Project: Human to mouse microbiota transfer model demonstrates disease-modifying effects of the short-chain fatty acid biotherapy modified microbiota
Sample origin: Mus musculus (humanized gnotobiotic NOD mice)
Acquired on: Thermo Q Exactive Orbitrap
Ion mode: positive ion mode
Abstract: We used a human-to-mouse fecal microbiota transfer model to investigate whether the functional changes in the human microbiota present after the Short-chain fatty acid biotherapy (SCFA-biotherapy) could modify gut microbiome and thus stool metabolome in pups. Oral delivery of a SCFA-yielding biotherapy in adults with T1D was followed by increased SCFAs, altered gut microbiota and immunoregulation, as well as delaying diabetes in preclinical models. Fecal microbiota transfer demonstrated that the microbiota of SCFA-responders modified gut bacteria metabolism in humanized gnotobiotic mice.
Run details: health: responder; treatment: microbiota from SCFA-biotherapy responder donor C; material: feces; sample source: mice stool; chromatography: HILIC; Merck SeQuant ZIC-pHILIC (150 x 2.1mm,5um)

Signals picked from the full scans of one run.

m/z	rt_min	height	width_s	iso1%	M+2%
227.114	17.02	1.3e6	17	-	-
233.151	17.02	1.2e6	14	-	-
262.152	17.04	1.5e6	19	-	-
190.119	17.04	1.4e6	14	-	-
399.225	17.05	4.3e6	17	27	-
287.143	17.05	1.2e6	38	-	-
279.156	17.07	1.3e6	26	-	-
395.074	17.07	1.0e6	15	-	-
347.168	17.08	4.0e6	16	-	-
654.246	17.08	1.5e6	63	-	-
449.240	17.10	2.3e6	28	-	-
265.130	17.11	4.9e6	21	14	5
516.205	17.13	1.1e6	18	44	-
452.225	17.16	1.8e6	20	-	-
94.930	17.17	4.4e6	4	-	-
685.259	17.17	1.6e6	28	-	-
362.169	17.17	1.0e6	25	-	-
705.185	17.19	2.7e6	32	-	-
293.171	17.19	2.0e6	15	16	-
335.157	17.19	1.2e6	17	-	-
816.299	17.21	2.4e6	35	-	-
391.183	17.21	1.6e6	17	-	-
337.172	17.22	1.4e6	18	-	-
281.186	17.24	1.9e6	46	17	-
257.150	17.24	1.3e6	30	-	-
257.090	17.24	1.2e6	13	-	-
387.162	17.25	2.8e6	22	-	-
146.154	17.25	1.7e6	24	-	-
374.119	17.25	1.6e6	16	-	-
222.109	17.28	2.2e6	17	-	-
364.101	17.28	1.2e6	47	-	-
279.027	17.31	1.2e6	15	-	-
846.309	17.33	3.6e6	30	-	-
344.157	17.33	2.6e6	15	-	-
867.238	17.34	1.1e6	30	38	-
255.171	17.36	3.7e6	62	-	-
258.098	17.37	1.8e6	18	-	-
176.103	17.39	1.3e6	13	-	-
347.122	17.42	1.6e6	24	26	-
978.352	17.44	2.2e6	35	-	-
1140.406	17.44	1.4e6	28	-	-
310.169	17.44	1.4e6	24	-	-
847.312	17.44	1.3e6	28	37	-
422.171	17.45	3.5e6	29	-	-
400.208	17.45	1.9e6	17	33	-
330.094	17.47	2.7e6	17	17	-
386.194	17.48	1.0e6	12	-	-
357.166	17.50	3.3e6	24	26	-
1008.362	17.50	2.7e6	27	41	23
160.076	17.51	1.7e6	89	-	-
726.267	17.51	1.4e6	32	37	-
277.176	17.51	1.2e6	59	22	-
346.177	17.53	1.5e6	31	-	-
299.172	17.56	2.2e6	25	18	-
660.748	17.56	1.8e6	27	-	-
383.124	17.56	1.8e6	17	16	-
200.056	17.56	1.0e6	26	-	-
160.097	17.57	1.8e6	41	-	-
807.292	17.57	1.5e6	31	-	-
405.174	17.59	1.3e6	20	-	-
181.134	17.62	1.1e6	41	-	-
404.215	17.65	2.1e6	25	-	-
390.200	17.65	1.3e6	52	-	-
594.225	17.65	1.1e6	15	48	-
660.246	17.67	3.5e6	27	23	-
291.155	17.67	2.9e6	30	-	-
1170.418	17.67	1.4e6	22	-	-
322.180	17.67	1.2e6	13	-	-
741.272	17.68	4.4e6	27	55	-
434.189	17.68	3.0e6	23	-	-
243.075	17.68	2.5e6	13	-	-
250.144	17.68	1.3e6	34	-	-
227.101	17.70	1.2e6	14	-	-
807.795	17.70	9.8e5	27	55	-
675.251	17.71	3.3e6	25	24	-
335.157	17.73	1.2e6	24	25	-
359.168	17.78	2.9e6	16	19	-
235.129	17.78	1.8e6	14	-	-
675.752	17.81	1.9e6	22	-	-
243.027	17.81	1.1e6	14	-	-
216.171	17.81	1.0e6	24	-	-
888.318	17.81	9.8e5	19	-	-
260.053	17.82	4.0e6	14	-	-
138.103	17.84	3.1e6	26	-	-
391.183	17.84	1.6e6	19	-	-
822.299	17.86	2.6e6	23	72	-
237.160	17.86	1.2e6	31	-	-
756.277	17.87	3.6e6	24	68	-
456.221	17.90	3.0e6	20	34	-
416.202	17.90	1.5e6	18	-	-
148.111	17.90	1.5e6	8	-	-
262.140	17.90	1.2e6	13	-	-
307.162	17.92	2.1e6	11	-	-
837.303	17.92	1.7e6	21	64	-
903.325	17.92	1.1e6	24	59	-
287.143	17.92	1.1e6	19	-	-
249.145	17.92	1.0e6	14	-	-
177.103	17.92	9.6e5	71	-	-
481.214	17.95	3.5e6	25	26	-
248.077	17.95	2.4e6	12	-	-
190.108	17.96	1.1e6	52	-	-
233.125	17.96	1.1e6	16	-	-
116.107	17.96	1.1e6	24	-	-
290.146	17.98	2.5e6	16	-	-
264.630	18.00	1.1e6	22	-	-
295.202	18.00	9.9e5	26	-	-
903.826	18.01	1.0e6	22	-	-
307.177	18.04	2.0e6	60	22	-
264.072	18.04	1.6e6	14	-	-
148.114	18.04	1.6e6	11	-	-
148.180	18.04	1.0e6	20	-	-
147.113	18.06	1.8e6	30	-	-
148.117	18.06	1.7e6	22	-	-
294.182	18.07	4.3e6	28	20	-
224.113	18.07	3.5e6	43	-	-
148.143	18.07	2.8e6	24	-	-
348.192	18.07	2.2e6	31	27	-
148.149	18.07	1.9e6	19	-	-
351.177	18.07	1.8e6	31	-	-
149.131	18.07	1.8e6	23	-	-
148.146	18.09	3.3e6	23	-	-
148.124	18.09	3.1e6	24	-	-
148.153	18.11	2.7e6	10	-	-
148.111	18.11	2.3e6	12	-	-
263.161	18.12	3.2e6	52	-	-
228.180	18.12	1.2e6	163	-	-
254.150	18.14	2.5e6	25	-	-
347.167	18.14	1.1e6	10	35	-
191.103	18.15	1.5e6	14	-	-
220.155	18.17	2.8e6	27	-	-
148.157	18.18	1.9e6	5	-	-
116.082	18.22	3.4e6	52	-	-
310.076	18.22	1.4e6	50	-	-
325.180	18.22	1.2e6	21	-	-
323.197	18.23	1.2e6	26	-	-
164.092	18.23	1.0e6	25	-	-
324.679	18.28	2.0e6	36	-	-
290.172	18.28	1.6e6	31	-	-
684.256	18.28	1.3e6	22	34	-
362.167	18.28	1.2e6	20	-	-
425.214	18.33	1.0e6	15	-	-
238.155	18.39	4.5e6	68	-	-
359.154	18.40	1.1e6	16	-	-
267.157	18.45	1.5e6	22	-	-
334.176	18.47	1.9e6	33	23	-
188.116	18.47	1.6e6	15	-	-
289.155	18.64	1.1e6	44	-	-
125.091	18.67	1.6e6	32	-	-
375.213	18.69	3.7e6	55	25	-
330.182	18.69	1.8e6	40	-	-
199.120	18.70	1.4e6	24	-	-
211.145	18.72	1.5e6	85	14	-
316.137	18.73	1.4e6	16	-	-
104.071	18.76	1.0e6	171	-	-
106.086	18.78	1.6e6	33	-	-
142.939	18.78	1.1e6	20	-	-
279.171	18.82	1.1e6	26	-	-
126.092	18.92	1.3e6	29	-	-
320.182	18.93	1.6e6	14	31	-
143.118	18.95	2.4e6	29	-	-
171.113	18.95	1.8e6	160	-	-
118.086	18.95	1.2e6	164	-	-
241.155	18.96	4.5e6	42	-	-
133.097	18.96	4.2e6	35	-	-
355.223	18.96	2.2e6	31	-	-
116.071	18.96	1.9e6	39	-	-
149.024	18.96	1.0e6	179	-	-
137.108	19.03	1.6e6	37	-	-
293.171	19.04	2.8e6	45	-	-
281.186	19.04	1.8e6	24	-	-
193.134	19.04	1.8e6	57	-	-
182.103	19.06	1.5e6	50	-	-
191.155	19.06	1.2e6	87	-	-
251.176	19.09	1.2e6	43	-	-
352.180	19.10	1.3e6	19	-	-
318.182	19.10	1.2e6	36	-	-
183.113	19.14	1.1e6	35	-	-
273.127	19.18	1.1e6	30	-	-
270.182	19.28	1.9e6	42	-	-
234.078	19.29	3.2e6	123	-	-
276.196	19.29	1.4e6	140	-	-
157.134	19.29	1.3e6	31	-	-
346.176	19.31	3.3e6	36	24	-
345.202	19.36	9.7e5	30	-	-
452.200	19.43	3.9e6	25	26	-
205.155	19.43	1.4e6	28	-	-
253.175	19.47	1.6e6	23	-	-
319.162	19.48	4.3e6	22	21	-
178.108	19.50	2.0e6	24	-	-
296.197	19.51	2.3e6	43	-	-
209.129	19.53	4.2e6	34	12	-
233.161	19.53	3.1e6	21	-	-
242.161	19.53	1.1e6	27	-	-
167.118	19.59	2.6e6	63	12	-
398.204	19.59	2.2e6	54	-	-
161.129	19.59	2.0e6	32	-	-
340.187	19.64	1.1e6	27	-	-
265.155	19.66	1.1e6	47	-	-
304.166	19.66	1.0e6	55	-	-
304.049	19.69	1.4e6	12	-	-
276.728	19.69	1.2e6	22	-	-
364.187	19.72	1.3e6	41	-	-
345.181	19.72	1.3e6	24	-	-
409.197	19.73	2.0e6	36	29	-
273.156	19.73	1.4e6	16	-	-
148.097	19.77	3.0e6	77	-	-
213.136	19.78	1.5e6	21	-	-
234.109	19.80	3.9e6	19	-	-
423.228	19.80	1.1e6	32	-	-
374.237	19.81	1.4e6	70	-	-
220.134	19.81	1.2e6	32	-	-
214.146	19.81	9.6e5	27	-	-
267.171	19.85	4.2e6	30	14	-
271.166	19.86	2.3e6	60	-	-
260.197	19.88	2.1e6	16	12	-
393.225	19.92	2.1e6	38	-	-
128.954	19.92	1.6e6	146	-	-
145.120	19.94	4.0e6	17	-	-
128.107	19.94	2.4e6	32	-	-
326.208	19.94	1.5e6	41	27	-
280.140	19.94	1.0e6	31	-	-
248.143	19.96	2.2e6	28	15	-
428.215	19.96	1.5e6	25	-	-
136.097	19.96	1.4e6	35	-	-
290.150	19.96	1.4e6	30	-	-
255.146	19.96	1.3e6	17	-	-
231.134	19.96	1.2e6	20	-	-
147.113	19.97	2.8e6	28	-	-
228.143	19.97	2.4e6	28	-	-
157.597	19.97	1.1e6	22	-	-
401.240	19.97	1.0e6	18	-	-
231.171	19.99	1.0e6	21	-	-
146.137	20.00	2.5e6	32	-	-
207.113	20.02	1.4e6	30	-	-
387.249	20.02	1.1e6	151	-	-
350.171	20.02	1.0e6	23	-	-
308.197	20.04	1.3e6	41	-	-
407.230	20.05	1.2e6	25	-	-
138.112	20.07	1.8e6	15	-	-
306.181	20.07	1.1e6	26	-	-
274.213	20.11	4.3e6	16	16	-
357.178	20.13	3.5e6	20	23	-
256.166	20.13	2.5e6	27	-	-
362.202	20.13	1.1e6	24	-	-
246.135	20.13	1.0e6	21	-	-
179.093	20.15	1.6e6	20	17	-
303.167	20.16	1.0e6	13	-	-
267.134	20.16	9.7e5	27	-	-
266.161	20.18	2.3e6	19	-	-
324.192	20.18	1.9e6	19	-	-
348.192	20.18	1.8e6	28	-	-
137.108	20.18	1.7e6	35	-	-
449.240	20.19	2.7e6	19	-	-
197.129	20.21	4.8e6	32	-	-
393.169	20.21	3.6e6	25	-	-
370.234	20.21	1.6e6	21	19	-
380.182	20.23	4.2e6	18	-	-
465.271	20.23	2.9e6	14	-	-
537.245	20.23	1.3e6	17	-	-
338.207	20.23	1.2e6	49	-	-
264.171	20.27	3.2e6	30	-	-
248.635	20.27	1.8e6	15	-	-
351.251	20.27	1.4e6	51	-	-
367.186	20.27	1.4e6	15	-	-
336.192	20.29	2.0e6	27	-	-
366.202	20.29	1.0e6	9	-	-
398.192	20.30	2.8e6	17	-	-
280.166	20.30	2.6e6	25	-	-
310.189	20.30	1.2e6	8	-	-
155.118	20.32	1.9e6	20	-	-
357.221	20.32	1.7e6	16	-	-
281.150	20.32	1.1e6	24	-	-
285.160	20.34	1.1e6	15	-	-
179.118	20.37	2.1e6	51	-	-
146.166	20.37	2.0e6	24	-	-
224.176	20.37	1.7e6	25	-	-
343.206	20.37	1.2e6	9	-	-
309.166	20.38	2.1e6	40	-	-
301.176	20.38	1.5e6	16	-	-
373.174	20.38	1.4e6	34	-	-
295.166	20.38	1.4e6	19	-	-
254.187	20.38	1.3e6	69	-	-
151.678	20.40	5.1e6	8	-	-
152.105	20.40	4.6e6	8	-	-
286.177	20.40	1.3e6	19	-	-
454.347	20.41	4.5e6	265	-	-
199.181	20.41	2.2e6	14	-	-
305.150	20.41	1.9e6	27	-	-
292.653	20.41	1.9e6	17	-	-
276.170	20.41	1.6e6	16	-	-
187.145	20.41	1.2e6	11	-	-
326.171	20.41	1.2e6	18	-	-
304.250	20.41	1.1e6	13	-	-
200.189	20.43	3.1e6	12	-	-
162.617	20.43	2.5e6	14	-	-
240.143	20.43	1.9e6	25	-	-
365.240	20.43	1.5e6	19	-	-
100.076	20.43	1.2e6	12	-	-
92.043	20.43	1.1e6	9	-	-
245.186	20.45	4.2e6	13	-	-
312.192	20.45	4.2e6	24	-	-
338.221	20.45	3.2e6	11	-	-
199.145	20.45	2.2e6	13	-	-
391.234	20.45	2.0e6	25	-	-
340.218	20.45	1.6e6	8	-	-
143.609	20.45	1.5e6	8	-	-
340.140	20.45	1.4e6	25	-	-
129.126	20.45	1.1e6	10	-	-
152.175	20.46	1.6e6	8	-	-
364.244	20.48	2.3e6	14	-	-
114.128	20.48	1.4e6	15	-	-
228.180	20.48	1.1e6	23	-	-
151.580	20.49	5.3e6	8	18	-
152.140	20.49	3.0e6	6	-	-
163.108	20.49	2.6e6	20	-	-
445.241	20.49	2.4e6	13	-	-
356.182	20.49	1.9e6	21	-	-
276.728	20.49	1.2e6	12	-	-
104.071	20.49	9.9e5	22	-	-
136.602	20.51	1.6e6	12	-	-
162.929	20.52	1.5e6	13	-	-
318.181	20.52	9.9e5	12	-	-
384.213	20.54	1.6e6	29	-	-
242.150	20.54	1.5e6	8	-	-
343.206	20.54	1.3e6	12	-	-
421.245	20.54	1.2e6	9	-	-
341.764	20.54	1.0e6	7	-	-
295.165	20.54	1.0e6	20	-	-
191.139	20.56	1.8e6	16	-	-
437.204	20.57	2.8e6	16	28	-
327.191	20.57	2.3e6	14	-	-
383.228	20.59	3.4e6	12	-	-
315.155	20.59	2.7e6	27	-	-
224.129	20.59	2.3e6	60	-	-
149.108	20.59	2.0e6	30	-	-
296.161	20.59	1.8e6	20	-	-
266.161	20.59	1.4e6	24	-	-
153.103	20.60	3.2e6	24	-	-
340.187	20.60	2.4e6	30	-	-
217.155	20.60	2.0e6	10	-	-
374.237	20.60	1.2e6	252	-	-
97.991	20.62	5.1e6	144	-	-
293.161	20.62	2.0e6	21	-	-
167.118	20.62	1.4e6	7	-	-
402.234	20.62	9.6e5	10	-	-
451.256	20.63	2.0e6	10	-	-
371.181	20.63	1.3e6	40	-	-
332.169	20.65	1.8e6	21	-	-
104.118	20.65	1.5e6	9	-	-
104.114	20.65	9.9e5	9	-	-
377.219	20.67	4.9e6	13	22	-
228.134	20.68	1.3e6	23	-	-
159.623	20.68	1.0e6	10	-	-
341.219	20.70	3.7e6	13	20	-
316.187	20.70	2.0e6	13	-	-
251.139	20.70	1.6e6	17	-	-
324.192	20.71	2.5e6	35	-	-
407.229	20.71	2.3e6	16	29	-
310.176	20.71	2.3e6	24	20	-
202.192	20.71	2.1e6	185	-	-
364.187	20.71	1.4e6	21	32	-
166.090	20.71	1.1e6	126	-	-
322.176	20.73	1.8e6	47	-	-
481.215	20.73	1.3e6	14	38	-
273.128	20.73	1.0e6	11	-	-
361.176	20.74	1.0e6	20	-	-
200.140	20.76	1.4e6	19	-	-
117.584	20.76	1.2e6	18	-	-
258.155	20.78	4.1e6	22	10	-
416.204	20.78	3.2e6	17	25	-
316.162	20.78	2.3e6	24	-	-
281.150	20.78	1.6e6	18	-	-
411.236	20.79	4.7e6	11	19	-
250.156	20.81	2.9e6	20	20	-
249.181	20.81	2.2e6	15	16	-
147.113	20.81	1.9e6	26	-	-
165.103	20.81	1.8e6	55	-	-
345.166	20.81	1.3e6	42	-	-
352.187	20.82	3.1e6	24	-	-
355.207	20.84	1.2e6	25	-	-
272.197	20.86	2.0e6	19	-	-
431.262	20.87	1.5e6	15	-	-
401.242	20.89	3.7e6	11	-	-
413.252	20.89	2.7e6	14	22	-
287.670	20.89	2.3e6	17	-	-
336.174	20.89	1.0e6	20	-	-
298.188	20.90	4.4e6	13	-	-
355.234	20.90	2.6e6	12	23	-
283.166	20.90	2.5e6	37	-	-
318.175	20.90	1.3e6	18	23	-
270.144	20.92	3.1e6	18	14	-
370.198	20.92	2.0e6	32	-	-
527.236	20.92	1.0e6	11	33	-
347.182	20.95	2.9e6	17	-	-
402.223	20.95	1.3e6	12	-	-
228.170	20.95	1.3e6	21	-	-
255.656	20.95	1.1e6	13	-	-
417.246	20.95	1.1e6	14	-	-
266.150	20.97	4.7e6	12	18	-
123.092	20.98	4.1e6	41	-	-
